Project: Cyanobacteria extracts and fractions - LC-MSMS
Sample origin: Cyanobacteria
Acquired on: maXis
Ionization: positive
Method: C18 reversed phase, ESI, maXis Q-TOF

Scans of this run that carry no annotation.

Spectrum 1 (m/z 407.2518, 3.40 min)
[407.2488 100] [145.0784 73] [157.0787 65] [159.0949 56]
[151.0530 55] [119.0602 44] [199.0927 44] [171.0963 43]
[161.0754 41] [135.0564 39] [143.0619 35] [197.1133 32]
[149.0744 31] [105.0433 30] [208.1058 30] [133.0771 29]
[169.0799 28] [173.1116 26] [195.1004 26] [131.0616 24]
[189.1072 24] [129.0444 22]

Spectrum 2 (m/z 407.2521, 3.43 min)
[407.2505 100] [145.0782 80] [157.0787 64] [171.0947 51]
[159.0952 49] [151.0524 45] [119.0603 44] [143.0616 42]
[105.0430 42] [199.0957 40] [181.0825 36] [165.0704 32]
[177.0700 30] [135.0554 29] [169.0796 27] [189.1103 25]
[173.0733 25] [121.0394 23] [155.0635 23] [149.0731 22]
[161.0748 22] [123.0542 22]

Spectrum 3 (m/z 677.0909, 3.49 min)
[349.0322 100] [351.0297 91] [269.1013 89] [350.0345 17]
[270.1055 13] [352.0340 11] [271.1057 3] [355.1842 2]
[353.0369 1] [227.0465 1] [230.1074 1]

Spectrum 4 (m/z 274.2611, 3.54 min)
[274.2609 100] [256.2495 18] [88.0451 8] [106.0597 6]
[70.0338 6] [257.2530 4] [102.0624 4] [188.9487 3]
[158.9067 3] [156.8699 3] [211.9688 3] [138.9831 2]
[152.9232 2] [133.0777 2] [170.9392 2] [130.9743 2]
[146.9950 2] [84.9282 2] [253.1132 2] [229.9775 2]
[176.9194 2]

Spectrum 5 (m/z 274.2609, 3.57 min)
[274.2602 100] [256.2488 16] [88.0464 10] [102.0626 7]
[230.2343 6] [106.0573 6] [99.9592 4] [257.2532 3]
[84.9300 3] [170.9386 3] [152.9222 3] [212.2218 3]
[192.8891 2] [70.0365 2] [140.9370 2] [158.9043 2]
[188.9474 2] [132.9038 2] [228.9429 2] [131.0668 1]

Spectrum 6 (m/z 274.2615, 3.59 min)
[274.2607 100] [256.2509 20] [106.0592 12] [88.0463 10]
[99.9577 9] [84.9304 7] [230.2306 7] [102.0649 6]
[170.9398 4] [194.9311 4] [136.9489 4] [206.9622 4]
[117.9723 3] [191.1632 3] [160.9047 3] [119.0616 3]
[212.2198 3] [180.9068 2] [210.9357 2] [174.9263 2]
[98.9567 2] [138.9457 2]

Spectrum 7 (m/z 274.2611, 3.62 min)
[274.2604 100] [256.2480 16] [88.0462 14] [106.0575 5]
[102.0630 4] [98.9588 4] [212.2207 3] [70.0335 3]
[206.9609 3] [99.9583 3] [176.9189 3] [230.2335 3]
[109.0745 3] [174.8793 3] [71.0356 3] [117.9735 3]
[119.0624 3] [211.9666 2] [191.1654 2] [204.9164 2]
[152.9200 2] [157.0774 2]

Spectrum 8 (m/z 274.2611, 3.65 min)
[274.2602 100] [256.2477 23] [88.0467 11] [84.9296 8]
[106.0591 6] [170.9396 6] [70.0324 5] [99.9591 5]
[102.0651 4] [206.9624 4] [159.0937 4] [158.9063 4]
[93.0416 3] [180.9057 3] [156.8673 3] [194.9229 3]
[230.2293 3] [152.9980 3] [192.9202 3] [214.8973 3]
[229.9781 2] [176.9179 2]

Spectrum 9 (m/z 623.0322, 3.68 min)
[623.0320 100] [540.0040 79] [477.9859 33] [558.0145 26]
[393.9632 19] [475.9900 19] [455.9836 16] [413.9704 11]
[415.9671 11] [331.9434 10] [541.0078 9] [351.9513 7]
[289.9305 6] [457.9774 6] [353.9460 4] [290.9155 4]
[478.9837 4] [287.9348 3]

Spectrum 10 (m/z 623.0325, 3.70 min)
[623.0319 100] [540.0035 85] [477.9855 35] [558.0153 30]
[475.9893 21] [393.9642 19] [455.9828 17] [413.9702 15]
[415.9649 12] [541.0060 11] [331.9440 10] [351.9507 9]
[289.9323 6] [457.9800 5] [478.9852 4] [373.9543 4]
[290.9155 4] [395.9588 4]

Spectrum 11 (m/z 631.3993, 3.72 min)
[631.4004 100] [221.1357 18] [539.3336 15] [121.0755 15]
[165.0699 14] [286.1805 13] [203.1261 11] [171.0953 11]
[378.2447 9] [540.3390 9] [167.0863 8] [287.1859 8]
[185.1131 7] [157.0814 7] [207.1196 7] [298.1816 6]
[285.1707 6] [151.0530 5] [183.0968 5] [145.0762 5]
[147.0589 5] [109.0741 5]

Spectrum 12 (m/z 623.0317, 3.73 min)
[623.0313 100] [540.0042 87] [477.9851 34] [558.0148 30]
[393.9633 19] [475.9896 19] [455.9825 16] [413.9697 13]
[415.9658 13] [331.9440 11] [541.0063 10] [351.9517 7]
[457.9772 6] [353.9447 5] [289.9303 4] [269.9243 4]

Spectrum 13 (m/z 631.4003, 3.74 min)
[631.3997 100] [221.1359 27] [171.0957 24] [165.0692 19]
[203.1243 14] [167.0863 13] [286.1819 13] [539.3331 12]
[378.2459 12] [151.0526 9] [109.0745 7] [287.1845 7]
[123.0548 7] [189.1091 7] [540.3397 6] [133.0774 6]
[119.0587 6] [298.1797 6] [169.0816 6] [157.0787 6]
[209.1124 6] [121.0752 6]

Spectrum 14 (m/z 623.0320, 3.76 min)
[623.0317 100] [540.0038 80] [477.9848 32] [558.0158 27]
[393.9629 18] [455.9824 16] [475.9890 16] [413.9702 11]
[415.9664 10] [541.0078 10] [331.9444 8] [351.9511 6]
[457.9799 6] [289.9297 5] [287.9344 4] [559.0175 4]
[290.9156 4]

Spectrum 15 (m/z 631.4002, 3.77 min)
[631.3981 100] [165.0687 33] [221.1357 29] [539.3315 22]
[121.0764 19] [171.0972 17] [203.1235 12] [109.0750 12]
[207.1178 12] [378.2466 11] [145.0775 10] [286.1799 8]
[151.0555 8] [540.3420 8] [285.1731 7] [363.2220 7]
[299.1858 7] [298.1818 6] [235.1481 6] [157.0784 6]
[163.0888 6] [147.0587 6]

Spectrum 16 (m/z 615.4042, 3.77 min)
[615.4029 100] [221.1368 27] [286.1794 27] [523.3392 25]
[165.0704 18] [203.1252 15] [167.0852 15] [378.2464 13]
[197.1138 12] [524.3413 10] [287.1846 10] [377.2400 10]
[285.1713 8] [207.1187 8] [145.0778 8] [121.0762 8]
[163.0918 7] [233.1371 7] [171.0952 7] [157.0788 7]
[151.0526 7] [234.1453 7]

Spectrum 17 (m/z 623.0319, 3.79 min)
[623.0320 100] [540.0039 90] [477.9858 30] [558.0147 28]
[475.9888 20] [393.9630 18] [455.9815 17] [413.9698 12]
[415.9666 11] [541.0060 10] [331.9441 8] [351.9513 6]
[289.9298 5] [457.9785 5] [353.9464 4] [478.9816 4]
[333.9392 4]

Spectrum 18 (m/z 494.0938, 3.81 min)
[352.1439 100] [432.0713 49] [434.0688 43] [492.0955 31]
[494.0947 29] [112.0494 22] [353.1451 20] [108.0527 16]
[232.0168 16] [152.0846 15] [435.0736 14] [433.0729 13]
[288.1468 11] [228.1199 10] [234.0164 9] [210.1094 8]
[211.0927 8] [412.1661 7] [124.0859 7] [229.1078 6]
[310.1316 5] [134.0718 5]

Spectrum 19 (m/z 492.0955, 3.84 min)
[352.1426 100] [434.0696 37] [108.0532 37] [492.0935 36]
[432.0706 35] [152.0848 28] [232.0186 17] [112.0498 17]
[433.0733 14] [228.1226 13] [353.1382 13] [310.1294 11]
[412.1664 9] [124.0858 8] [150.0684 8] [216.0837 8]
[229.1211 7] [95.0206 7] [229.1056 6] [220.9215 6]
[288.1447 6] [135.0615 6]

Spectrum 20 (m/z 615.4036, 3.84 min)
[615.4046 100] [221.1371 33] [286.1811 31] [165.0710 29]
[523.3376 29] [167.0847 26] [207.1210 15] [378.2446 15]
[524.3432 15] [203.1259 14] [171.0951 12] [131.0607 12]
[287.1882 11] [285.1703 11] [121.0739 11] [197.1130 10]
[147.0574 10] [145.0764 10] [299.1891 10] [222.1430 10]
[233.1368 9] [133.0761 9]

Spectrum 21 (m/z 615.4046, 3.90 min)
[615.4042 100] [523.3387 27] [286.1794 26] [221.1367 25]
[165.0703 18] [203.1245 16] [167.0858 13] [378.2465 12]
[524.3434 10] [163.0906 9] [287.1836 9] [377.2401 8]
[121.0769 8] [197.1140 8] [169.0800 7] [157.0800 6]
[233.1377 6] [234.1431 6] [171.0954 6] [207.1213 6]
[151.0532 5] [181.1035 5]

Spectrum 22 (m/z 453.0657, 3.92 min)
[109.0380 100] [391.0424 62] [393.0428 62] [453.0656 44]
[311.1139 38] [451.0666 34] [153.0688 23] [135.0576 15]
[392.0472 12] [394.0465 12] [107.0581 10] [105.0440 9]
[123.0546 9] [117.0448 8] [185.0785 6] [136.9190 6]
[110.0409 6] [79.0235 6] [105.0063 6] [81.0032 6]
[93.0412 6] [107.0232 6]

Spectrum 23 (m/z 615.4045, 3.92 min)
[615.4037 100] [221.1369 40] [286.1801 35] [523.3374 30]
[203.1253 27] [165.0699 24] [167.0858 18] [378.2479 18]
[287.1853 14] [121.0755 14] [207.1197 12] [234.1449 11]
[157.0797 11] [524.3405 10] [299.1890 10] [285.1715 10]
[197.1136 10] [377.2406 9] [233.1375 9] [189.1082 7]
[209.1162 7] [379.2502 7]

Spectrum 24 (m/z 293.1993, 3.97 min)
[109.0747 100] [159.0955 88] [119.0608 24] [199.1304 19]
[95.0570 15] [217.1422 15] [107.0592 14] [121.0755 13]
[209.1358 12] [173.1116 11] [123.0922 11] [157.0795 10]
[144.0708 10] [133.0761 10] [137.0723 10] [127.0865 9]
[131.0615 8] [143.0620 8] [105.0421 8] [175.1259 7]
[135.0557 7] [123.0534 7]

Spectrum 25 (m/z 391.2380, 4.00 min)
[391.2394 100] [389.1921 12] [389.2249 8] [349.1899 8]
[331.1739 5] [321.1611 5] [313.9312 4] [180.9088 4]
[136.9723 4] [184.9249 4] [247.9175 4] [301.0996 3]
[362.8435 3]

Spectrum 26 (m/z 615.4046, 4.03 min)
[615.4033 100] [221.1361 29] [167.0866 26] [165.0703 20]
[523.3415 19] [203.1247 18] [286.1797 15] [285.1711 13]
[378.2473 11] [287.1855 10] [121.0751 10] [207.1187 10]
[233.1385 10] [159.0968 9] [145.0801 8] [163.0909 7]
[524.3424 7] [234.1427 7] [183.0975 6] [277.1690 6]
[149.0734 6] [107.0586 6]

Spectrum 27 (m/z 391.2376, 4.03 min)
[391.2374 100] [349.1866 7] [389.1928 6] [162.9001 5]
[133.0768 5] [133.9439 5] [142.0547 5] [247.9179 5]
[316.9912 5] [346.9178 5] [250.9233 5]

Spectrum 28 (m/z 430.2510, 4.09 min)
[430.2506 100] [203.0486 32] [250.1622 24] [412.2368 10]
[162.8976 5] [251.1651 4] [136.8952 4] [130.9785 3]
[180.9036 3] [428.2042 3] [204.0527 3] [216.9379 3]
[369.1886 3]

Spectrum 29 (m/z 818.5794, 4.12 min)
[453.3373 100] [142.0629 98] [566.4258 84] [340.2492 61]
[255.1561 52] [567.4312 42] [227.1600 41] [454.3424 34]
[196.1140 33] [114.0648 24] [341.2540 12] [143.0664 11]
[256.1601 9] [228.1628 8] [455.3451 7] [568.4353 5]
[197.1190 5] [644.0032 5] [86.0666 4] [356.0630 3]
[144.0677 3] [115.0665 3]

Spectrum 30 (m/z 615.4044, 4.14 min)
[167.0860 100] [613.3876 73] [615.4055 72] [165.0703 34]
[221.1362 30] [203.1245 27] [121.0756 26] [286.1790 17]
[207.1182 16] [521.3223 15] [161.0738 15] [313.1696 15]
[197.1133 13] [523.3318 12] [287.1586 12] [149.0728 12]
[285.1704 12] [168.0903 12] [163.0896 11] [261.1361 11]
[177.0691 10] [183.0960 10]
